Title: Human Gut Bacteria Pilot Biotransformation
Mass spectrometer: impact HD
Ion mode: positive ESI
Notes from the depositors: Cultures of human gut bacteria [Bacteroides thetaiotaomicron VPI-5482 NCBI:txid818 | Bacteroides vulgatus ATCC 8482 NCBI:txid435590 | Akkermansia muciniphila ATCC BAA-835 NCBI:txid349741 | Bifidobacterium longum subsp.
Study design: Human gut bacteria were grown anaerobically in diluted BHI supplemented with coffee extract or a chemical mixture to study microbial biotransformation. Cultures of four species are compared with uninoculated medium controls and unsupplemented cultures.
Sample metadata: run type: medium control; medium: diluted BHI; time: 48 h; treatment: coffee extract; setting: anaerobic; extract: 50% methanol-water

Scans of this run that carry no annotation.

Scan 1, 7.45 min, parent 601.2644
184.8600 86
185.8636 40
186.9670 138
519.2552 999
520.2611 240
521.2667 60

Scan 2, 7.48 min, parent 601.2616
80.8967 42
104.9477 83
123.0006 50
132.9459 44
175.0019 43
184.8584 124
186.9660 132
266.8700 65
284.7881 44
519.2571 999
520.2581 204
598.4724 50
599.4713 44
599.5383 53

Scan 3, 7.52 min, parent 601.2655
104.9484 43
184.8574 80
186.9656 52
196.9652 40
303.0938 40
337.0926 44
519.2563 999
520.2594 284
579.9283 46
599.4705 54

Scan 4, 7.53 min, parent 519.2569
104.9471 31
107.9208 10
123.0004 12
132.9498 9
165.0226 8
184.8582 62
186.9648 12
196.9667 10
337.0948 9
517.3652 23
517.4553 12
519.2578 999

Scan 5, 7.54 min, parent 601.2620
104.9471 64
184.8583 132
186.9672 97
209.9174 54
266.8718 49
337.0947 66
519.2568 999
520.2621 302
521.2637 46
599.5192 55

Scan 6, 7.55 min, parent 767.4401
102.0809 130
104.9477 121
184.8553 68
223.0612 54
224.8536 62
266.8676 89
268.9779 113
519.2567 126
685.4365 999
686.4402 609
687.4420 228
765.4217 127

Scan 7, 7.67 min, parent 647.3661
123.0047 28
175.0051 22
184.8592 73
186.9660 17
266.8741 20
268.9823 16
283.1004 24
337.0974 25
365.1844 25
587.5600 28
645.3475 24
645.4859 21
645.5468 19
647.3651 999

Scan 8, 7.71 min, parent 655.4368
162.0197 48
181.0554 42
184.8597 89
186.9695 55
253.1210 43
337.0869 73
445.2643 238
446.2688 79
460.2873 703
461.2936 261
462.3031 81
478.3016 42
519.2634 58
655.4372 999

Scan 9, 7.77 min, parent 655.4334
184.8617 105
186.9665 100
195.0691 39
197.0524 42
221.0908 47
337.0945 39
346.7735 46
443.2738 46
445.2605 174
446.2669 38
460.2876 829
461.2950 190
653.3713 44
655.4334 999

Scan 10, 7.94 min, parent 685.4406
519.2559 10
520.2628 6
647.3673 6
685.4411 999

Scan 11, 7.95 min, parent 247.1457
104.9460 81
107.0171 78
124.0461 999
148.0527 121
162.0173 55
184.8598 144

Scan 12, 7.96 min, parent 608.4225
87.9282 35
104.9481 86
107.9240 37
133.9817 35
172.9530 54
176.0346 46
186.9699 82
196.9624 46
284.7898 30
605.4232 37
606.6849 30
608.4241 999

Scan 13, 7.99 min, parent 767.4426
102.0811 68
104.9478 127
124.9842 49
175.0018 71
186.9716 59
201.0253 51
228.9583 59
284.7966 50
337.0908 58
519.2617 115
685.4380 999
686.4443 406
687.4529 101
765.1519 73

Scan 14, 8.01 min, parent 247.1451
83.0094 116
104.9470 66
107.0191 78
124.0464 999
125.0500 57
148.0518 217
149.0520 54
166.9753 54

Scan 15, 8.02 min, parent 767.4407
102.0833 139
184.8599 70
186.9697 62
236.9702 48
266.8690 46
519.2606 47
685.3585 54
685.4373 999
686.4383 349
687.4369 106
765.4175 104

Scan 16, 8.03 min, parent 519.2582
90.9276 10
104.9475 16
107.9218 11
175.0038 19
184.8566 20
186.9643 36
196.9633 20
211.0701 10
269.1200 10
277.1140 10
517.3742 29
519.2570 999

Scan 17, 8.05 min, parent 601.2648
104.9486 121
123.0044 47
181.0542 44
184.8571 81
186.9659 88
337.0935 55
519.2565 999
520.2619 343
521.2591 99
541.4309 52
599.5279 133

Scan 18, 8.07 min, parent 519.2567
104.9471 31
107.9223 22
123.0011 17
175.0045 16
184.8586 30
197.0508 11
235.0690 12
305.1455 12
349.1622 15
361.2209 11
517.2405 11
517.3101 15
517.3853 23
519.2561 999

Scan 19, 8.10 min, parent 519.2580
71.9259 14
104.9476 44
107.9231 17
176.0336 12
184.8584 14
186.9647 26
237.0916 16
295.1329 12
363.1661 13
437.1810 24
459.3383 12
517.3367 16
517.3743 24
519.2585 999

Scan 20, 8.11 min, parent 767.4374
102.0821 90
104.9464 80
519.2563 85
685.4348 999
686.4394 489
687.4420 101
765.4121 53

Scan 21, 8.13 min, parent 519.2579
104.9475 37
175.0014 14
181.0538 12
184.8579 17
186.9671 19
190.9957 10
236.9817 10
437.2022 24
438.1786 13
517.2520 10
517.3654 24
519.2573 999

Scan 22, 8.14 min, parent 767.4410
186.9681 64
266.8749 44
685.4346 999
686.4390 507
687.4474 172
765.4227 91
765.5442 45

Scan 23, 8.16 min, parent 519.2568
104.9463 22
107.9222 9
123.0040 13
175.0022 14
176.0355 11
184.8640 10
186.9702 16
189.0194 10
196.9606 10
221.0903 10
270.2980 10
517.2552 13
517.3634 20
519.2580 999

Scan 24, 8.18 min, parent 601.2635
104.9475 131
162.0204 42
184.8585 69
237.0856 75
337.0876 69
519.2569 999
520.2565 334
521.2672 105
599.4428 42
599.5315 82

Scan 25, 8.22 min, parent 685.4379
685.4374 999

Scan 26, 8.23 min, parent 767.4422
102.0821 86
685.4368 999
686.4409 433
687.4465 102

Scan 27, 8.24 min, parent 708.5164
104.9489 84
186.9641 70
439.1975 138
495.2603 520
496.2618 234
551.3260 935
552.3262 458
607.3908 999
608.3951 374
609.4049 86
663.4582 595
664.4602 226
665.4645 80
705.4368 83

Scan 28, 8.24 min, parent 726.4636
685.4380 999
686.4415 486
687.4451 111

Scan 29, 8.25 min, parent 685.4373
685.4371 999

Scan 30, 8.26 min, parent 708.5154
176.9820 57
186.9672 65
439.1951 68
495.2640 684
496.2660 143
551.3278 736
552.3314 364
553.3358 99
607.3910 999
608.3915 390
609.3961 73
663.4530 688
664.4530 234
665.4592 89

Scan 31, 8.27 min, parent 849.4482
104.9477 45
186.9653 55
685.4370 999
686.4408 457
687.4430 120

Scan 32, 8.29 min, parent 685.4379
685.4381 999

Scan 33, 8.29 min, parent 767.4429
102.0821 49
685.4376 999
686.4410 450
687.4437 103

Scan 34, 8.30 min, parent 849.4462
104.9472 48
685.4374 999
686.4402 446
687.4446 125

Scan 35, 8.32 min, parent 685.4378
685.4377 999

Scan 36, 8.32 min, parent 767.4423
102.0824 48
685.4372 999
686.4402 454
687.4423 105

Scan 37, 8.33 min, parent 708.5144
104.9475 54
186.9682 86
439.1887 105
495.2620 813
496.2676 277
551.3251 874
552.3303 342
553.3295 81
607.3917 999
608.3925 458
609.3903 95
663.4549 762
664.4603 433
665.4663 97

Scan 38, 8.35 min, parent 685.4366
685.4365 999

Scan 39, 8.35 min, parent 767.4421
685.4365 999
686.4410 398
687.4434 103

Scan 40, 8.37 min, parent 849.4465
104.9470 55
186.9659 66
685.4362 999
686.4393 416
687.4456 109

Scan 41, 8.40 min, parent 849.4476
685.4371 999
686.4409 493
687.4423 113

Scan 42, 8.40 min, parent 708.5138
439.1929 173
495.2596 636
496.2651 180
497.2654 47
551.2640 43
551.3251 966
552.3271 435
553.3347 107
607.3912 999
608.3920 491
609.4003 104
663.4567 839
664.4581 399
665.4564 134

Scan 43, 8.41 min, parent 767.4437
102.0827 48
685.4384 999
686.4420 472
687.4452 107

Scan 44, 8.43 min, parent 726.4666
685.4387 999
686.4423 486
687.4449 112

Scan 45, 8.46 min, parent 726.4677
685.4395 999
686.4431 482
687.4467 115

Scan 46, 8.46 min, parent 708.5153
439.1938 130
495.2635 811
496.2670 243
497.2667 41
551.3285 788
552.3316 435
553.3322 48
607.3920 999
608.3950 542
609.4005 98
663.4567 830
664.4630 394
665.4607 100

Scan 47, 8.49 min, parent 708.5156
122.9991 41
439.1953 45
495.2615 746
496.2672 251
497.2667 57
551.3267 897
552.3281 427
553.3252 61
607.3936 999
608.3934 382
609.3911 114
663.4568 809
664.4555 352
665.4740 64

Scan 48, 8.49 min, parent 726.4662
685.4380 999
686.4415 486
687.4445 109

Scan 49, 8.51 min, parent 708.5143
439.1975 134
495.2650 748
496.2669 360
497.2631 54
551.3254 999
552.3291 450
553.3332 144
607.3891 991
608.3948 449
609.3952 130
663.4554 871
664.4555 370
665.4588 108
687.4694 48

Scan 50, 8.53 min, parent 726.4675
685.4376 999
686.4417 474
687.4447 108

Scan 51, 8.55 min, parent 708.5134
209.9138 45
439.1926 123
495.2620 713
496.2628 134
551.3245 911
552.3278 409
553.3365 70
607.3915 999
608.3979 419
609.3998 48
663.4549 660
664.4594 253
665.4610 91
705.3695 51

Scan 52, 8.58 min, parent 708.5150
439.1940 102
495.2598 582
496.2684 142
497.2786 84
551.3271 999
552.3312 329
553.3356 61
559.5118 42
607.3895 753
608.3918 308
609.3955 57
663.4561 675
664.4595 316
665.4680 90

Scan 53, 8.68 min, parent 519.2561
104.9484 50
174.9966 15
181.0564 13
235.1057 20
255.1033 22
293.0770 15
437.1815 16
517.2349 14
517.3331 25
517.3741 21
519.2568 999

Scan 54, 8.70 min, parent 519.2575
71.9291 14
104.9484 14
175.0036 12
176.0360 15
181.0553 14
186.9630 16
211.0709 14
221.0829 14
335.1705 13
437.2010 13
517.2912 21
517.3734 46
519.2592 999

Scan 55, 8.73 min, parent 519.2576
104.9463 17
132.9513 15
176.0329 19
189.0224 14
193.0570 15
197.0509 19
277.1206 14
306.0993 15
321.1259 14
335.1681 14
517.2603 17
517.3708 36
519.2585 999

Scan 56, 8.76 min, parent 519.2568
175.0000 16
183.0319 15
293.1175 15
337.0896 13
353.1811 14
459.3305 13
517.2670 15
517.3542 24
517.3883 26
519.2578 999

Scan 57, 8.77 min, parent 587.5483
104.9487 44
174.9990 37
176.0323 33
181.0532 26
184.8562 35
251.0994 30
253.1210 33
256.1032 26
331.9221 27
519.2570 43
579.9380 29
585.4619 26
585.5287 86
587.5471 999

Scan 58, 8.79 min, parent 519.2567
80.8988 14
123.0013 18
163.0397 16
175.0001 23
176.0328 14
181.0506 14
237.0849 29
321.1103 14
321.1538 14
337.0887 19
437.1914 33
517.2637 22
517.3627 25
519.2560 999

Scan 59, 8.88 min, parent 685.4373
685.4370 999

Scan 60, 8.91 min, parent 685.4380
685.4374 999

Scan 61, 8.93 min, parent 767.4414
102.0818 137
685.4363 999
686.4419 579
687.4448 180
765.4309 43

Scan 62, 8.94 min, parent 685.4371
685.4370 999

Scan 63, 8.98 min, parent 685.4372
685.4367 999

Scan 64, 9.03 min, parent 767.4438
102.0820 105
104.9454 43
175.0053 50
519.2565 56
685.4384 999
686.4411 419
687.4412 97
765.4222 51

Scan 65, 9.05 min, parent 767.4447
186.9670 47
685.4394 999
686.4399 467
687.4383 130
765.4159 67

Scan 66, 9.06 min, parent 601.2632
104.9465 107
123.0047 68
186.9684 69
268.9808 48
519.2553 999
520.2590 331
521.2631 73

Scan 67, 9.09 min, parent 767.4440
102.0825 53
268.9781 42
519.2599 48
520.2637 40
685.4383 999
686.4409 422
687.4444 128
765.4267 42

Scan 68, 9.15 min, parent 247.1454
80.8965 98
82.8933 59
104.9476 66
124.0465 999
125.0511 60
148.0507 187
149.0505 54
165.0775 90
184.8570 133

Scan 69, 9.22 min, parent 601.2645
184.8599 102
284.7954 77
519.2549 999
520.2615 228
521.2599 41
561.9196 43
579.9239 69
580.9250 59

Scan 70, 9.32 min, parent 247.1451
107.0160 61
124.0465 999
125.0492 51
148.0511 220
165.0800 126

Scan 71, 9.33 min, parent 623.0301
214.9419 142
228.9597 999
268.9786 57
308.8585 68
378.9649 67
392.9805 114
393.9610 76
415.9624 78
455.9770 86
475.9924 75
477.9806 124
540.0027 401
558.0151 195
623.0322 577

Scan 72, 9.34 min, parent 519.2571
104.9480 999
105.9500 95
128.9139 90
186.9656 975
187.9704 301
188.9378 75
188.9705 155
214.9456 73
228.9596 358
268.9785 343
269.9827 157
270.9828 72
353.0739 84
519.2573 692

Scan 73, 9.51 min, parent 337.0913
90.9286 115
98.9293 40
104.9482 999
172.9468 63
176.0327 49
186.9654 309
337.0908 247

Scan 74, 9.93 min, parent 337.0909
98.9294 302
101.9043 414
116.9448 169
119.9191 246
137.9327 155
176.9578 166
179.9331 376
194.9717 236
196.9676 131
197.9464 980
198.9632 144
200.9891 122
212.9836 141
215.9590 999

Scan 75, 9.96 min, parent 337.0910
98.9291 252
101.9043 458
116.9439 157
119.9185 194
134.9579 131
137.9319 121
155.9474 151
176.9586 133
179.9332 388
194.9709 217
196.9671 150
197.9463 928
212.9851 123
215.9587 999

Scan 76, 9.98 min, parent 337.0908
98.9292 189
101.9045 440
116.9433 196
119.9192 173
137.9327 128
176.9575 107
179.9338 383
194.9705 225
196.9701 87
197.9466 864
198.9634 88
200.9887 132
212.9839 100
215.9593 999

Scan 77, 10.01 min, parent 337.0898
98.9292 282
101.9040 453
116.9436 124
119.9183 191
134.9563 135
155.9468 161
179.9329 459
194.9706 250
196.9662 128
197.9459 731
198.9626 162
200.9897 127
215.9588 999
337.0887 133
